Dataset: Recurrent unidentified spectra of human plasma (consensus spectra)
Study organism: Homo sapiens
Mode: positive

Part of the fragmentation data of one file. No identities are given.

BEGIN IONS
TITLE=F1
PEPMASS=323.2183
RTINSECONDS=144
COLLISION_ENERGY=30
98.9840 3
118.0861 5
131.0014 5
149.0122 7
153.1021 12
154.0863 100
155.0897 8
171.1128 30
172.0968 21
174.0550 6
184.1207 38
196.1447 6
197.1287 10
215.1395 5
219.0213 4
260.1687 6
269.1733 37
270.1797 3
305.6998 3
314.7060 8
END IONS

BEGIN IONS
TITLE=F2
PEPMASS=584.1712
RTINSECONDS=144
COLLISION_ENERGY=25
210.0485 100
211.0521 4
397.1102 8
END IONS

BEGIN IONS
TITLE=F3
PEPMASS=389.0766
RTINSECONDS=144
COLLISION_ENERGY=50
56.9649 7
84.9597 100
102.9703 30
110.0712 3
120.0806 3
120.9809 20
138.9913 4
179.0036 4
196.0066 3
209.0233 4
227.0339 27
245.0444 9
255.0287 6
END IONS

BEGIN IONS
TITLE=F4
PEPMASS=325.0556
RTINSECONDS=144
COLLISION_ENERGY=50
55.0542 10
56.9648 57
62.9817 27
70.0652 16
72.0808 10
80.9478 14
84.9596 41
93.0366 12
98.9753 85
102.9704 12
116.9858 100
132.9583 24
134.9964 96
135.0077 12
144.9808 15
146.9964 11
150.9688 21
153.0070 11
158.9963 17
162.9912 28
174.9688 15
177.0070 16
END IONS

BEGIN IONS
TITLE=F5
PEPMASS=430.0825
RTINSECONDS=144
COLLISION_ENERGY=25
120.0809 4
175.0080 100
176.0110 6
179.0030 4
193.0185 54
194.0217 4
206.9979 6
210.0502 12
221.0135 11
238.0164 4
239.0241 7
266.0111 21
282.9880 3
293.0221 7
294.0815 17
340.0868 4
END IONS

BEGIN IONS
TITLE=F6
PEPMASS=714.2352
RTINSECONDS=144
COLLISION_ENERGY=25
120.0808 16
166.0861 3
175.0079 56
188.0681 4
193.0185 19
203.0029 3
210.0503 15
221.0133 8
239.0238 4
294.0814 52
295.0840 5
340.0869 100
341.0900 14
384.0769 4
385.0847 26
386.0895 5
479.0655 6
END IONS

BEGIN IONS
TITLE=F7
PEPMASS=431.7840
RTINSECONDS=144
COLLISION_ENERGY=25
98.9842 4
154.0862 10
172.0968 3
191.1392 3
197.1285 8
208.9533 2
215.1390 61
216.1425 5
279.1865 12
306.2024 26
307.2054 3
324.7182 6
336.7174 4
364.2388 3
367.2335 2
422.7785 8
423.2794 3
431.7838 100
END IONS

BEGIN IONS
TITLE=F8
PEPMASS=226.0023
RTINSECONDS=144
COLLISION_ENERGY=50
56.9645 100
72.9368 6
84.9595 5
90.9475 5
116.9717 8
134.0963 11
146.9964 3
158.9964 5
203.9383 4
END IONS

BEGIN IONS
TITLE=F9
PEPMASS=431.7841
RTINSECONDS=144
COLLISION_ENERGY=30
98.9842 9
118.0863 4
154.0862 43
172.0970 9
191.1390 10
197.1285 25
215.1390 100
216.1426 8
270.1813 4
279.1865 30
288.1920 4
306.2024 30
307.2063 3
324.7181 9
336.7183 5
364.2393 8
367.2341 10
422.7789 5
431.7837 25
END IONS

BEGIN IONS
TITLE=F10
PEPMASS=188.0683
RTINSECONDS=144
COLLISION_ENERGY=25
55.9346 38
56.9649 11
72.9371 6
84.9598 10
88.0214 5
90.9478 10
91.9555 7
106.0650 6
113.9637 7
114.9717 13
118.9675 24
119.9752 53
120.9648 8
120.9754 7
121.9729 23
131.9741 9
136.9529 5
153.9559 6
164.0122 5
166.0076 100
179.9868 4
181.9507 7
END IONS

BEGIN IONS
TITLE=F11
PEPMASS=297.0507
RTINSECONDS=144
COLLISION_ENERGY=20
84.9598 7
140.0342 4
144.9921 8
152.0580 6
163.0026 28
181.0132 6
226.0035 8
227.0338 8
237.0181 14
245.0068 3
255.0288 100
256.0324 7
273.0393 23
279.2316 3
END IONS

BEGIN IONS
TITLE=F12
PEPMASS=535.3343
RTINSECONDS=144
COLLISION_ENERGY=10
518.3172 3
535.3338 100
END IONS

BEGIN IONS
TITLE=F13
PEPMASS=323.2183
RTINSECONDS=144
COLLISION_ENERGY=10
172.0966 2
304.8569 1
305.2478 1
305.9429 1
314.7052 5
323.2193 100
END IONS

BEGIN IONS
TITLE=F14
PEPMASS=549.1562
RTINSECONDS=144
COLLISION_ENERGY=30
120.0801 3
175.0072 100
176.0094 4
193.0178 51
206.9971 5
210.0496 6
221.0128 10
222.0208 7
238.0156 5
239.0234 7
264.0538 5
294.0809 17
339.0786 7
340.0859 4
367.0736 8
385.0841 26
END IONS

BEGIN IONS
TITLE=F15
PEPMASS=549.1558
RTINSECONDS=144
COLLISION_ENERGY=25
166.0858 3
175.0074 100
176.0107 4
193.0180 37
203.0023 3
206.9973 4
210.0497 5
221.0130 12
239.0235 7
264.0540 5
294.0810 40
295.0842 4
340.0865 23
367.0737 4
385.0842 38
END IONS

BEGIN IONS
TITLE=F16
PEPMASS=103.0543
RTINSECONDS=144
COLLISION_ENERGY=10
70.0127 2
77.0387 1
84.9599 1
95.0494 2
103.0543 100
END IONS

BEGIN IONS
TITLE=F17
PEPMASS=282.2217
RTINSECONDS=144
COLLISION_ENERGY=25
57.0697 1
84.9595 1
89.0596 3
113.9635 1
131.9741 1
133.0858 1
134.0963 1
158.9963 1
162.9912 1
169.9897 1
176.9690 1
177.0070 1
211.1356 1
282.2216 100
END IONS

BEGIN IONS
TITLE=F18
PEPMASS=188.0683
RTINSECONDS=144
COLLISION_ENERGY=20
56.9648 6
70.0651 2
72.0808 1
74.9752 1
81.0334 1
84.9597 7
86.0964 2
88.0215 3
100.9908 2
102.9702 2
119.0014 1
119.9752 5
121.9726 1
128.0705 2
142.0862 2
142.1226 6
142.1589 5
143.0466 2
146.0600 4
166.0075 6
170.0812 3
188.0683 100
END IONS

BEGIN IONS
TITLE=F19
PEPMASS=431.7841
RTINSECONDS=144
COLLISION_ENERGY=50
98.9842 4
110.0964 9
118.0862 9
126.0913 4
153.1022 5
154.0862 100
155.0895 8
171.1127 6
172.0968 7
191.1390 6
194.1337 3
196.1445 12
197.1285 34
198.1320 3
214.1550 4
215.1391 6
270.1813 4
END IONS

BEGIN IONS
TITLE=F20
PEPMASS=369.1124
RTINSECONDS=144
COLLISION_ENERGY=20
178.0539 6
196.0644 3
204.0330 6
222.0437 81
223.0473 4
240.0543 47
351.1016 10
369.1122 100
END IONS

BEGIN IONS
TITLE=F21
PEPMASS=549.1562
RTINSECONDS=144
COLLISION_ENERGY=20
166.0858 4
175.0074 77
176.0107 3
193.0180 34
203.0023 5
206.9972 3
210.0497 8
221.0129 10
239.0235 7
264.0539 8
294.0810 66
295.0841 7
340.0865 100
341.0895 12
385.0841 64
386.0888 5
END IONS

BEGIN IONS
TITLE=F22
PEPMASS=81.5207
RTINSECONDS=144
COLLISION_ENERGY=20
53.0386 7
54.0339 4
55.0543 22
56.9648 100
79.0180 5
79.0544 7
END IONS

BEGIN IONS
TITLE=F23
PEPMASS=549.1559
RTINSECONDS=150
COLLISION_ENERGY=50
120.0805 13
149.0046 4
166.0073 9
175.0076 100
176.0159 24
192.0104 4
193.0182 44
206.9974 4
222.0211 4
222.0434 3
238.0159 9
END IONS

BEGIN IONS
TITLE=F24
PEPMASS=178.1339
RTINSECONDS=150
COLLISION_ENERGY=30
56.9648 1
113.9637 1
131.9742 1
132.9695 1
137.1073 1
149.9848 1
150.9801 1
178.1339 100
END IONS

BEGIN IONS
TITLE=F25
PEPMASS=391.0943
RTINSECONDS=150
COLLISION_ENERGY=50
56.9646 16
70.0649 11
96.9571 100
114.9675 26
118.0649 8
120.0805 80
124.9519 10
142.9625 10
149.0231 59
151.9628 14
152.9707 11
169.9734 32
170.9813 11
170.9929 11
179.0037 8
181.0011 24
196.0063 8
198.0038 21
227.0061 14
244.0255 86
262.0362 9
300.0391 81
END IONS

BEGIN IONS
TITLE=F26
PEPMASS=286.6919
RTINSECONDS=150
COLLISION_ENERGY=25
153.1023 6
154.0863 90
155.0896 6
171.1129 34
172.0968 100
173.1003 6
184.1206 45
189.1234 8
193.1260 12
196.1445 13
197.1286 6
213.1713 4
214.1551 19
231.1816 6
257.1974 4
269.1734 18
278.1786 35
286.6920 4
END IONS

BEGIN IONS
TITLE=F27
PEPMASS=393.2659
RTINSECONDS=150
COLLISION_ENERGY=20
149.0232 1
150.0266 1
154.0862 3
171.1128 2
172.0968 5
189.1232 1
196.1444 2
214.1550 3
231.1813 1
290.6939 1
299.2076 3
320.7282 1
329.1775 1
342.2023 1
363.2314 2
364.2043 1
375.7470 2
384.2605 15
384.7527 17
385.2539 6
385.7555 1
393.2657 100
END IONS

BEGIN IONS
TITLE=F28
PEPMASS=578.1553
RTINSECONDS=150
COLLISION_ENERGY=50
210.0496 100
211.0532 5
284.0182 4
300.0389 6
391.0938 5
END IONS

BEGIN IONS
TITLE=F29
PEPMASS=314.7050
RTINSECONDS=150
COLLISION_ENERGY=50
82.0652 9
100.0758 6
102.0914 4
110.0601 7
110.0965 12
118.0863 8
126.0914 8
136.0756 4
153.1022 25
154.0862 100
155.0895 7
171.1127 6
172.0968 5
196.1445 18
197.1285 27
END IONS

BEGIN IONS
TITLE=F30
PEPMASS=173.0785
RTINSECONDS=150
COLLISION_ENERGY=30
56.9648 23
58.0652 7
70.0652 20
72.0808 11
72.9371 9
84.0444 7
84.0808 19
84.9597 10
90.9032 37
90.9477 12
108.9138 7
112.0757 10
125.9609 6
126.0914 24
126.1277 24
128.1069 7
131.9298 8
131.9742 9
144.0808 8
146.0601 10
149.9404 29
173.0784 100
END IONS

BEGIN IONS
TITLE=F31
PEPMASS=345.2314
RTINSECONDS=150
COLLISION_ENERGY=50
82.0652 6
100.0757 4
102.0913 4
110.0600 6
110.0965 7
118.0863 13
126.0914 6
153.1022 10
154.0862 100
155.0895 8
171.1127 8
172.0968 10
184.1206 6
196.1444 19
197.1285 22
214.1548 3
END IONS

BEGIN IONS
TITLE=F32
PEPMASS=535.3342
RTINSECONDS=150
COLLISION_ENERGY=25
172.0968 26
201.1235 1
245.1495 33
246.1526 2
372.2129 23
416.2391 28
417.2424 2
535.3337 100
END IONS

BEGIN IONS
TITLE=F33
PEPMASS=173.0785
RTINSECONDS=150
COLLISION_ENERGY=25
56.9646 5
72.9369 3
84.9596 4
89.9396 3
90.9031 23
90.9476 4
107.9502 2
108.9137 2
113.9635 2
122.0192 4
125.9609 3
126.1275 3
131.9298 11
131.9507 2
131.9741 5
148.9770 8
149.9403 36
149.9612 3
149.9849 4
150.0141 3
167.9509 4
173.0784 100
END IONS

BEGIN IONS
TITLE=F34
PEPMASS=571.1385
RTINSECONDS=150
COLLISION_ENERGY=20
188.0676 6
210.0497 13
242.9948 82
243.9978 4
362.0684 100
363.0713 11
407.0661 83
408.0704 9
END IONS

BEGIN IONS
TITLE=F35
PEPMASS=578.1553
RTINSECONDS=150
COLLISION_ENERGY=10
188.0674 1
210.0493 7
211.0528 1
578.1547 100
END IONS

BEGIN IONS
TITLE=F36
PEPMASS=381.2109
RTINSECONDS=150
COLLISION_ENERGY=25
129.1022 1
154.0862 3
172.0968 2
197.1283 1
215.1387 1
253.1634 4
363.2005 1
381.2108 100
END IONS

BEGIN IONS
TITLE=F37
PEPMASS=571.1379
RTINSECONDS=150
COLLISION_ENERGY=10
188.0679 10
210.0498 10
242.9950 4
362.0685 71
363.0714 10
407.0661 76
408.0728 24
409.0766 3
425.0765 2
527.1481 2
571.1373 100
END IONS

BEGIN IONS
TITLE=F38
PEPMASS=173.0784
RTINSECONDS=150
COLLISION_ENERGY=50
51.9397 4
55.9343 8
56.9647 28
67.9348 7
70.0649 3
70.9576 4
71.9292 13
72.9370 26
84.9595 4
89.9396 3
90.9031 100
90.9476 10
97.0074 5
99.0030 3
108.9137 8
125.9608 5
149.9402 3
END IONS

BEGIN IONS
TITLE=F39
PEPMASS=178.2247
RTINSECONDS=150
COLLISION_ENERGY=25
56.0494 4
56.9648 100
80.0495 5
90.9715 4
92.9859 3
102.0549 3
118.0651 4
132.0808 7
149.0274 3
167.0380 18
END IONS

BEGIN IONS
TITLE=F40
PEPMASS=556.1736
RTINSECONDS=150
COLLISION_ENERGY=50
62.9809 6
96.9566 24
114.9670 5
117.9867 7
120.0800 35
124.9513 5
149.0226 7
169.9730 9
210.0495 63
244.0251 46
262.0357 5
300.0388 100
301.0419 7
318.0493 5
320.0285 5
335.0397 7
336.0466 8
337.0549 7
353.0497 6
391.0937 70
392.0969 7
409.0657 7
END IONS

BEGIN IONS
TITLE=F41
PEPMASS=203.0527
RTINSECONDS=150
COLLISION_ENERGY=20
56.9649 64
60.0445 20
84.9598 10
85.0285 3
100.0216 2
102.9703 2
116.9746 2
132.9695 4
144.1018 3
150.9800 2
156.1019 2
156.1748 3
158.1175 3
167.0380 2
176.0383 7
178.0539 58
178.9750 3
184.1332 3
186.0220 7
194.0488 5
196.0645 44
203.0526 100
END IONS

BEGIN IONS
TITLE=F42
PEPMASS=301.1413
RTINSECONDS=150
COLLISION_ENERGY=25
60.0810 25
72.0810 35
81.0701 12
84.0809 12
85.0286 62
86.0966 20
95.0857 11
113.0598 47
120.0809 13
157.1335 25
159.0652 14
171.0054 36
185.1281 14
189.0159 96
190.9533 19
197.0809 50
222.0438 100
225.0756 22
240.0543 83
243.0864 24
274.9891 26
301.1405 70
END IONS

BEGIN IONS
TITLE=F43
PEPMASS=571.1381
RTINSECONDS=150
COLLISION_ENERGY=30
210.0503 11
242.9954 100
244.0009 14
259.9981 9
362.0687 5
407.0663 50
408.0692 9
425.0709 5
443.0797 3
481.0831 24
499.0938 4
END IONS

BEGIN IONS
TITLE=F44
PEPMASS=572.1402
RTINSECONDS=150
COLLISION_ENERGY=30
188.0675 4
210.0497 13
242.9948 73
244.0013 23
259.9976 16
316.0114 3
333.0060 2
351.0170 4
407.0661 64
408.0687 14
425.0703 8
443.0801 2
481.0829 31
482.0861 3
499.0931 3
572.1380 100
END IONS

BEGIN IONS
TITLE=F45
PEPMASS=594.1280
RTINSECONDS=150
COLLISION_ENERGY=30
210.0502 100
211.0538 5
407.0666 3
END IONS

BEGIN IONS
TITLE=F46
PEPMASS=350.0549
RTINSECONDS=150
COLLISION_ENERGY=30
56.9637 4
158.9957 7
177.0064 8
178.0533 17
196.0639 8
202.9856 3
204.0327 6
220.9964 5
222.0433 100
223.0469 5
240.0539 54
288.0541 3
END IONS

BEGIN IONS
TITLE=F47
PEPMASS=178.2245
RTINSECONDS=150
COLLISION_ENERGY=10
56.9646 100
74.9751 6
90.9713 18
92.9856 6
102.0548 25
103.0581 14
118.0649 11
131.9740 12
132.0805 42
132.9693 13
141.9582 6
149.0274 7
149.9847 6
150.0913 7
150.9799 9
155.9746 43
159.9692 32
160.9644 29
167.0379 35
168.9955 7
172.9520 16
173.0118 7
END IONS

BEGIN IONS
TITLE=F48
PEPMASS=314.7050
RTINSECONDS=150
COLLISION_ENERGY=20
154.0863 13
171.1128 4
172.0968 4
196.1446 5
197.1284 4
214.1551 6
243.1616 8
251.1733 10
297.1864 18
297.6892 4
305.6998 13
306.1916 100
306.6928 25
307.1941 5
314.7050 57
END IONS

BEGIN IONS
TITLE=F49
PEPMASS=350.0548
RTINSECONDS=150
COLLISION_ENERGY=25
158.9958 4
177.0063 5
178.0533 6
196.0639 3
202.9857 4
204.0325 5
220.9964 5
222.0433 100
223.0468 4
240.0539 63
288.0540 13
350.0546 3
END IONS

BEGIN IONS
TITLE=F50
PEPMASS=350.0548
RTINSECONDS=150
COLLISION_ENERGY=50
56.9638 100
120.0799 5
140.9852 6
158.9957 17
176.0376 13
177.0065 7
178.0533 58
194.0482 5
196.0639 32
204.0327 6
222.0433 32
240.0539 13
END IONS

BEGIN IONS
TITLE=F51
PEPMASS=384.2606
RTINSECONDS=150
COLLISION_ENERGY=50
108.0809 4
125.1074 4
152.1184 3
153.1023 100
154.0862 19
154.1054 5
195.1605 7
196.1445 5
END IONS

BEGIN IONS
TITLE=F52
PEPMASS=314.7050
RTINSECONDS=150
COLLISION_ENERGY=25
102.0913 3
153.1022 5
154.0862 67
155.0896 5
171.1127 14
172.0968 12
196.1444 13
197.1284 19
214.1550 9
221.1390 14
234.1465 15
242.1683 7
243.1616 26
251.1733 12
297.0395 4
297.1864 35
297.6903 8
305.6997 13
306.1915 100
306.6929 23
307.1942 5
314.7049 18
END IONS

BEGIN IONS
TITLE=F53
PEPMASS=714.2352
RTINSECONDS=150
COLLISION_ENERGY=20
117.9876 4
175.0079 5
188.0683 5
193.0185 4
210.0502 100
211.0536 10
294.0815 9
340.0868 44
341.0897 5
385.0846 6
549.1549 5
END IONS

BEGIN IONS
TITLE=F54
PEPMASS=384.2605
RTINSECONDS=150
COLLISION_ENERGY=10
383.3316 4
384.2606 100
END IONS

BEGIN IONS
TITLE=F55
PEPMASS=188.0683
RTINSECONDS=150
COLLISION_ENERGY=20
56.9647 4
70.0649 3
72.0680 3
81.0334 4
84.9597 6
86.0599 3
86.0963 4
98.0600 4
105.0696 3
128.0706 6
131.0853 3
141.1466 4
142.0862 5
142.1227 27
142.1591 10
144.0806 3
145.1010 3
146.0600 10
160.0756 3
170.0812 7
170.9963 3
188.0685 100
END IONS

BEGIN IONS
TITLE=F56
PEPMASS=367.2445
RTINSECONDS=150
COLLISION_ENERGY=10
215.1390 1
367.2446 100
END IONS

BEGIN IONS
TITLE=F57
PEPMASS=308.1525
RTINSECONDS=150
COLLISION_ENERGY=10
308.1523 100
END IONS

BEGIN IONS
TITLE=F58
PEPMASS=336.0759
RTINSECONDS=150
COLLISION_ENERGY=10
171.0134 3
189.0069 2
189.0236 2
207.0175 2
210.0500 1
318.0643 3
336.0752 100
END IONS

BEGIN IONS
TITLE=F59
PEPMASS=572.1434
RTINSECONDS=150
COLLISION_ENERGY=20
188.0683 3
210.0502 6
242.9953 20
243.9984 4
362.0687 15
363.0718 8
407.0663 37
408.0695 10
425.0754 1
572.1377 100
END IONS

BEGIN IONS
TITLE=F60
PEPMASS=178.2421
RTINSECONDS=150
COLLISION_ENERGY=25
55.9343 5
56.9648 100
72.9610 9
80.0495 11
81.0527 7
90.9714 8
91.0541 5
105.0699 12
116.9744 12
118.0651 8
132.0808 42
132.9695 40
133.0761 9
136.0758 10
149.0273 13
150.0662 10
150.0913 11
150.9800 8
151.0864 6
160.0756 9
167.0380 21
176.0381 6
END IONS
